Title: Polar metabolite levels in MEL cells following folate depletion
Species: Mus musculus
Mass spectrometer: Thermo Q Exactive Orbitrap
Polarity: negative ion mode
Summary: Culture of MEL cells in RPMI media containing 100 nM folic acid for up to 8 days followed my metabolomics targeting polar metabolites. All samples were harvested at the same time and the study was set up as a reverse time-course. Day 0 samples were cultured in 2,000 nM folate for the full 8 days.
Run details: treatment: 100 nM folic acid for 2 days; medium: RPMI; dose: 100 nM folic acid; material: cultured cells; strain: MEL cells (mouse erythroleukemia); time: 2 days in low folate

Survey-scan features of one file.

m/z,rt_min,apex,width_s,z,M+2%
231.124,2.19,2.0e6,6,-,-
254.698,2.19,1.7e6,9,3,-
187.008,2.19,1.5e6,9,1,4
241.085,2.19,1.0e6,6,-,-
157.088,2.19,8.6e5,6,-,-
129.056,2.21,1.5e7,22,1,1
115.077,2.21,1.0e7,6,1,-
185.028,2.21,2.5e6,12,1,4
202.109,2.24,9.7e5,25,-,-
132.057,2.26,8.5e5,9,-,-
213.964,2.45,1.3e6,12,1,8
166.055,2.50,8.9e5,13,-,-
91.022,2.53,2.3e6,6,-,-
171.013,2.58,6.2e5,13,1,-
91.022,2.62,3.5e6,7,1,4
94.981,2.65,1.0e7,13,-,-
204.052,2.77,1.1e6,22,1,-
166.055,2.77,9.9e5,22,-,-
134.048,2.77,7.8e5,17,1,-
94.981,2.79,1.1e7,12,-,-
144.031,2.84,3.0e6,20,1,-
84.009,2.84,8.0e5,22,1,-
115.040,2.87,7.6e5,17,1,-
101.061,2.96,1.1e6,28,1,-
166.055,2.99,1.0e6,13,-,-
121.041,3.04,2.1e6,12,1,-
121.030,3.11,9.5e6,15,1,-
353.050,3.21,5.3e6,16,1,4
166.055,3.35,9.7e5,16,-,-
117.020,3.47,7.4e5,15,1,-
87.045,3.55,8.1e5,19,1,-
94.981,3.62,1.3e7,20,-,-
76.970,3.62,6.8e5,22,-,-
111.020,3.65,4.1e6,16,1,-
168.067,3.67,2.2e6,15,1,-
111.009,3.69,8.3e5,39,-,-
94.981,3.81,1.2e7,7,-,-
76.970,3.84,6.8e5,23,-,-
172.958,3.86,1.8e6,6,-,-
232.925,3.86,8.3e5,13,-,-
94.981,4.03,1.3e7,16,-,-
129.020,4.03,5.9e6,48,-,-
122.968,4.03,7.8e5,74,-,-
95.980,4.03,6.8e5,10,-,-
111.009,4.13,1.1e6,29,-,-
172.958,4.23,1.3e6,7,-,-
94.981,4.25,1.4e7,19,-,-
100.986,4.25,2.0e6,80,1,-
166.055,4.25,1.3e6,105,-,-
87.009,4.25,9.4e5,7,-,-
75.009,4.25,7.9e5,7,-,-
178.051,4.28,6.0e6,26,1,1
95.980,4.28,7.4e5,16,-,-
132.013,4.30,9.2e5,9,-,-
103.004,4.37,7.3e5,23,-,-
75.009,4.40,9.5e5,17,-,-
87.009,4.45,2.2e6,22,-,-
132.013,4.45,1.3e6,9,-,-
218.104,4.47,7.8e6,45,-,-
76.970,4.47,6.6e5,7,-,-
243.081,4.54,8.8e5,38,1,-
219.107,4.54,7.6e5,43,-,-
73.030,4.57,7.0e5,32,-,-
115.071,4.66,1.4e6,14,1,-
189.005,4.69,1.5e6,26,1,2
379.017,4.69,7.0e5,19,1,-
221.031,4.71,1.0e6,33,1,-
161.010,4.71,7.8e5,33,-,-
132.013,4.71,6.9e5,13,-,-
94.981,4.74,1.4e7,30,-,-
89.025,4.74,2.8e6,25,-,-
117.020,4.74,2.6e6,32,1,-
111.009,4.76,1.2e6,9,-,-
95.980,4.76,7.8e5,25,-,-
76.970,4.79,6.7e5,10,-,-
130.051,4.81,7.1e5,17,1,-
95.980,4.83,6.9e5,59,-,-
164.072,4.88,9.6e6,19,1,-
170.092,4.88,9.2e5,19,-,-
85.030,4.88,6.9e5,14,-,-
76.970,4.88,6.8e5,6,-,-
174.099,4.91,1.1e7,19,-,-
111.009,4.91,1.3e6,19,-,-
173.096,4.91,9.4e5,19,-,-
76.970,5.00,7.0e5,23,-,-
94.981,5.03,1.3e7,25,-,-
89.025,5.17,2.8e6,22,-,-
122.968,5.22,6.3e5,71,-,-
89.025,5.27,9.3e6,6,-,-
85.030,5.29,6.5e5,6,-,-
166.055,5.32,1.2e6,15,-,-
82.954,5.32,6.1e5,28,-,-
94.981,5.37,1.2e7,42,-,-
89.025,5.39,3.3e7,7,1,-
131.091,5.46,2.3e6,6,-,-
76.970,5.46,6.8e5,30,-,-
89.025,5.51,5.6e7,4,1,-
131.091,5.51,3.4e6,9,1,-
89.025,5.53,6.3e7,7,1,-
294.994,5.53,7.5e5,102,-,-
130.088,5.58,5.1e7,19,1,-
137.105,5.58,9.6e6,16,1,1
172.958,5.58,2.0e6,6,-,-
100.986,5.58,2.0e6,16,-,-
166.055,5.58,1.3e6,11,-,-
232.925,5.58,1.1e6,7,-,-
85.030,5.58,7.6e5,37,-,-
89.025,5.60,7.5e7,7,1,-
128.036,5.60,1.0e6,9,-,-
257.090,5.60,6.4e5,17,-,-
89.025,5.68,7.4e7,23,1,1
90.028,5.68,2.6e6,17,-,-
128.036,5.77,3.1e6,10,-,-
160.062,5.87,1.6e6,37,-,-
100.986,5.89,1.7e6,14,-,-
128.036,5.91,4.2e6,11,1,-
111.009,5.99,1.8e6,55,-,-
137.105,6.03,5.0e6,30,-,-
128.036,6.03,4.2e6,16,1,2
131.091,6.03,2.0e6,19,1,-
145.015,6.08,6.2e5,24,-,-
111.009,6.11,2.6e6,7,-,-
221.013,6.15,1.2e6,9,-,-
89.025,6.20,6.8e7,21,-,-
102.020,6.20,9.7e5,9,-,-
85.030,6.22,1.6e6,19,-,-
94.981,6.25,2.6e6,9,-,-
142.999,6.27,2.4e6,11,1,-
148.044,6.27,1.4e6,9,-,-
102.020,6.30,1.3e6,6,-,-
177.041,6.30,1.1e6,88,-,-
111.009,6.32,4.3e6,14,-,-
94.981,6.32,2.5e6,6,-,-
85.030,6.32,1.8e6,7,1,-
130.023,6.32,1.5e6,43,1,-
364.053,6.32,7.7e5,32,-,-
290.041,6.34,7.1e5,27,-,-
87.009,6.34,6.8e5,46,-,-
192.024,6.37,1.1e6,50,-,-
129.020,6.39,2.5e7,46,-,-
173.010,6.39,8.6e6,45,-,-
226.997,6.39,6.3e6,48,-,-
190.036,6.39,5.3e6,34,-,-
347.027,6.39,4.6e6,33,1,3
99.009,6.39,2.9e6,42,-,-
112.988,6.39,2.7e6,34,-,-
228.994,6.39,2.1e6,46,1,-
148.044,6.39,2.0e6,17,1,-
154.058,6.39,1.7e6,23,-,-
288.042,6.39,1.6e6,29,-,-
203.083,6.39,1.4e6,22,1,-
381.033,6.39,8.3e5,27,1,-
263.041,6.39,7.5e5,32,1,-
163.025,6.39,7.5e5,55,-,-
101.025,6.39,6.2e5,116,-,-
89.025,6.42,6.6e7,27,1,-
187.042,6.42,2.6e7,59,1,-
233.031,6.42,9.0e6,79,1,-
186.046,6.42,6.7e6,49,-,-
289.038,6.42,6.5e6,29,-,-
383.048,6.42,3.4e6,32,1,4
142.999,6.42,2.7e6,23,1,-
85.030,6.42,1.8e6,14,1,-
391.034,6.42,1.8e6,24,1,4
365.038,6.42,1.5e6,32,-,-
128.036,6.51,1.8e6,10,-,-
90.028,6.54,2.2e6,14,-,-
94.981,6.54,1.8e6,17,-,-
155.002,6.61,1.3e6,83,1,-
90.028,6.66,1.6e6,9,-,-
128.036,6.68,2.1e6,10,-,-
130.088,6.68,7.8e5,17,-,-
94.981,6.73,1.4e6,26,-,-
100.986,6.82,6.4e5,10,-,-
141.017,6.90,1.2e6,6,-,-
89.025,6.92,1.5e7,10,-,-
119.035,6.97,8.6e5,39,-,-
111.009,7.06,1.5e6,13,-,-
141.017,7.14,1.5e6,21,1,-
217.004,7.14,7.3e5,21,1,-
89.025,7.17,5.2e6,12,-,-
128.036,7.21,3.8e7,9,1,1
320.063,7.21,4.1e6,12,1,2
302.053,7.21,2.1e6,12,1,-
338.074,7.21,7.4e5,9,-,-
146.046,7.25,5.0e6,9,1,-
350.111,7.25,2.7e6,9,1,-
155.010,7.25,1.2e6,9,-,-
203.068,7.25,1.2e6,9,-,-
119.035,7.25,1.1e6,18,1,-
309.074,7.25,1.1e6,9,-,-
203.020,7.25,7.2e5,9,-,-
254.016,7.29,1.7e7,46,1,2
236.005,7.29,3.8e6,39,1,2
116.072,7.29,2.9e6,14,1,-
122.086,7.29,2.6e6,11,-,-
111.009,7.29,1.8e6,9,-,-
157.026,7.29,1.6e6,11,1,-
349.054,7.29,7.8e5,11,1,-
172.026,7.29,7.2e5,9,-,-
